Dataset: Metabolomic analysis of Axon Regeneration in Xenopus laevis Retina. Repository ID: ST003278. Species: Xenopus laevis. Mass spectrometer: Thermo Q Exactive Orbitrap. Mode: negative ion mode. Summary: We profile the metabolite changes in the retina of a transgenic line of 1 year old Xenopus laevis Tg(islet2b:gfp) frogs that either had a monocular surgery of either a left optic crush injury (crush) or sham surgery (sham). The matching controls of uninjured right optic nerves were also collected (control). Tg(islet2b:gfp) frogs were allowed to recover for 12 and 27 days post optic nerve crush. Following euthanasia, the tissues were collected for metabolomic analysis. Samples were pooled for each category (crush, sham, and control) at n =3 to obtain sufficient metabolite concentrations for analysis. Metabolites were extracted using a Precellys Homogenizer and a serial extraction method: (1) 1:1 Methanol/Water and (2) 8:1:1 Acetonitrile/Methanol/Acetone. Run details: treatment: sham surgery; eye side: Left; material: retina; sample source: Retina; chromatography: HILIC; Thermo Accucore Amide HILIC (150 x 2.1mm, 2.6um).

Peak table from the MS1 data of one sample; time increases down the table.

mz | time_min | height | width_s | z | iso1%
197.889 | 1.11 | 1.7e4 | 6 | - | -
138.019 | 1.11 | 1.7e4 | 4 | - | -
156.873 | 1.11 | 1.7e4 | 5 | - | -
248.961 | 1.11 | 1.7e4 | 8 | - | -
225.897 | 1.11 | 1.7e4 | 5 | - | -
325.185 | 1.11 | 1.6e4 | 5 | - | -
167.900 | 1.11 | 1.6e4 | 4 | - | -
419.221 | 1.11 | 1.6e4 | 5 | - | -
287.078 | 1.11 | 1.6e4 | 5 | - | -
183.920 | 1.11 | 1.6e4 | 4 | - | -
129.975 | 1.11 | 1.6e4 | 5 | - | -
223.002 | 1.11 | 1.6e4 | 6 | - | -
114.016 | 1.11 | 1.6e4 | 5 | - | -
227.130 | 1.11 | 1.6e4 | 5 | - | -
252.109 | 1.11 | 1.5e4 | 12 | - | -
387.231 | 1.11 | 1.5e4 | 6 | - | -
210.884 | 1.11 | 1.4e4 | 7 | - | -
233.827 | 1.11 | 1.4e4 | 12 | - | -
255.771 | 1.11 | 1.4e4 | 6 | - | -
104.953 | 1.11 | 1.4e4 | 8 | - | -
144.056 | 1.11 | 1.4e4 | 7 | - | -
311.169 | 1.11 | 1.3e4 | 13 | - | -
248.973 | 1.11 | 1.3e4 | 7 | - | -
145.050 | 1.11 | 1.3e4 | 4 | - | -
115.003 | 1.11 | 1.3e4 | 6 | - | -
145.941 | 1.11 | 1.3e4 | 5 | - | -
238.093 | 1.11 | 1.3e4 | 5 | - | -
209.833 | 1.11 | 1.3e4 | 13 | - | -
405.205 | 1.11 | 1.3e4 | 5 | - | -
194.924 | 1.11 | 1.2e4 | 4 | - | -
161.865 | 1.11 | 1.2e4 | 5 | - | -
359.200 | 1.11 | 1.2e4 | 6 | - | -
348.011 | 1.11 | 1.2e4 | 6 | - | -
373.215 | 1.11 | 1.1e4 | 5 | - | -
110.933 | 1.11 | 1.1e4 | 5 | - | -
368.084 | 1.11 | 1.1e4 | 6 | - | -
118.930 | 1.11 | 1.1e4 | 7 | - | -
318.087 | 1.11 | 1.1e4 | 6 | - | -
253.773 | 1.11 | 1.1e4 | 5 | - | -
332.123 | 1.11 | 1.0e4 | 6 | - | -
87.725 | 1.11 | 9.2e3 | 6 | - | -
789.508 | 1.11 | 8.9e3 | 9 | - | -
181.860 | 1.11 | 8.6e3 | 9 | - | -
316.948 | 1.11 | 8.4e3 | 9 | - | -
154.923 | 1.11 | 8.3e3 | 5 | - | -
92.006 | 1.13 | 3.2e5 | 4 | - | -
381.161 | 1.13 | 1.3e5 | 5 | 1 | 23
339.233 | 1.13 | 1.1e5 | 4 | 1 | 19
260.141 | 1.13 | 1.1e5 | 5 | 1 | 11
232.109 | 1.13 | 1.0e5 | 5 | 1 | 12
246.125 | 1.13 | 8.7e4 | 5 | 1 | 16
386.075 | 1.13 | 8.3e4 | 6 | - | -
594.323 | 1.13 | 6.0e4 | 13 | - | -
138.005 | 1.13 | 5.9e4 | 6 | - | -
309.959 | 1.13 | 5.8e4 | 6 | - | -
236.096 | 1.13 | 3.9e4 | 5 | - | -
231.071 | 1.13 | 3.8e4 | 3 | - | -
98.906 | 1.13 | 3.7e4 | 6 | - | -
102.956 | 1.13 | 3.7e4 | 4 | - | -
107.993 | 1.13 | 3.5e4 | 14 | - | -
222.080 | 1.13 | 3.3e4 | 5 | - | -
433.236 | 1.13 | 3.3e4 | 5 | 1 | 29
82.953 | 1.13 | 3.0e4 | 7 | - | -
218.817 | 1.13 | 2.1e4 | 4 | - | -
100.904 | 1.13 | 1.9e4 | 6 | - | -
203.799 | 1.13 | 1.8e4 | 10 | - | -
89.023 | 1.13 | 1.8e4 | 4 | - | -
220.814 | 1.13 | 1.8e4 | 10 | - | -
92.927 | 1.13 | 1.7e4 | 6 | - | -
100.903 | 1.13 | 1.3e4 | 6 | - | -
94.924 | 1.13 | 1.1e4 | 7 | - | -
105.018 | 1.13 | 1.1e4 | 6 | - | -
224.077 | 1.13 | 1.0e4 | 12 | - | -
84.008 | 1.13 | 1.0e4 | 9 | - | -
423.208 | 1.13 | 9.7e3 | 9 | - | -
498.280 | 1.13 | 9.2e3 | 6 | - | -
263.115 | 1.13 | 9.0e3 | 5 | - | -
262.120 | 1.13 | 8.8e3 | 5 | - | -
87.720 | 1.13 | 8.6e3 | 6 | - | -
75.007 | 1.13 | 8.4e3 | 6 | - | -
82.971 | 1.14 | 1.8e5 | 7 | - | -
137.008 | 1.14 | 2.9e4 | 9 | - | -
172.093 | 1.14 | 2.0e4 | 9 | - | -
126.935 | 1.14 | 1.8e4 | 14 | - | -
128.932 | 1.14 | 1.4e4 | 15 | - | -
87.718 | 1.14 | 1.0e4 | 8 | - | -
87.723 | 1.14 | 9.0e3 | 12 | - | -
131.034 | 1.14 | 8.5e3 | 5 | - | -
201.802 | 1.20 | 2.5e5 | 8 | 1 | 4
212.979 | 1.20 | 2.5e5 | 15 | 1 | 6
139.001 | 1.20 | 1.6e5 | 8 | - | -
193.815 | 1.20 | 1.1e5 | 7 | - | -
138.859 | 1.20 | 8.6e4 | 5 | - | -
159.869 | 1.20 | 7.9e4 | 6 | - | -
68.994 | 1.20 | 6.1e4 | 9 | - | -
257.819 | 1.20 | 6.0e4 | 4 | - | -
168.989 | 1.20 | 5.1e4 | 15 | 1 | 3
156.056 | 1.20 | 4.5e4 | 4 | - | -
194.988 | 1.20 | 3.7e4 | 10 | - | -
138.005 | 1.20 | 3.6e4 | 7 | - | -
